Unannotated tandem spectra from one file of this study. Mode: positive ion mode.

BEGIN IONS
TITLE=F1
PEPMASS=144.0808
137.047 10
121.085 6
120.082 100
104.058 4
103.055 63
93.071 6
84.961 58
79.055 7
77.039 25
END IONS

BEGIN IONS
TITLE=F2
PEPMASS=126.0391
121.085 6
120.081 100
104.057 4
103.055 59
93.071 6
91.055 8
84.960 64
84.082 46
79.055 6
77.039 24
END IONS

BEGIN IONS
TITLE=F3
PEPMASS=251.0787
166.087 16
137.047 11
121.085 6
120.082 100
103.055 62
93.071 6
91.055 8
84.960 57
79.055 7
77.039 24
END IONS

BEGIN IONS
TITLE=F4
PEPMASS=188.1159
133.086 6
129.103 20
110.072 17
89.061 9
86.097 100
84.960 66
84.081 47
84.045 12
72.081 31
70.066 69
END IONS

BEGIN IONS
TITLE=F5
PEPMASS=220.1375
166.087 13
129.103 20
120.082 93
110.072 17
103.055 53
89.061 9
86.097 100
84.960 66
84.081 47
77.039 21
END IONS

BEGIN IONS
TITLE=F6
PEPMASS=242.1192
166.087 14
137.047 9
133.086 6
129.103 22
120.082 100
110.072 18
103.055 58
91.055 7
79.055 6
77.039 23
END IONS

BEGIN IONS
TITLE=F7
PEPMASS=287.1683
166.087 14
137.047 9
121.084 6
120.082 100
104.058 5
103.055 58
93.071 5
91.055 7
79.055 6
77.039 23
END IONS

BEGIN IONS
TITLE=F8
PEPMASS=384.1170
166.087 14
137.047 10
133.087 6
121.085 6
120.081 100
103.055 59
91.055 8
84.960 64
79.055 6
77.039 24
END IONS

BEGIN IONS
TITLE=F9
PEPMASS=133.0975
130.088 3
129.103 5
110.072 8
102.129 4
84.960 100
84.082 77
84.045 3
72.082 3
70.066 21
68.983 6
END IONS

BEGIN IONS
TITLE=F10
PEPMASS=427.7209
166.087 14
137.047 10
121.085 6
120.081 100
103.055 59
91.055 8
84.960 64
84.082 46
79.055 6
77.039 24
END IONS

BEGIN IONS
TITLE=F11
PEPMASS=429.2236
156.079 4
137.047 12
110.072 26
84.960 100
END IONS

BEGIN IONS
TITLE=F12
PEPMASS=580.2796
129.103 19
120.081 100
110.072 14
103.055 59
86.097 91
84.960 64
84.082 46
77.039 24
72.081 30
70.066 60
END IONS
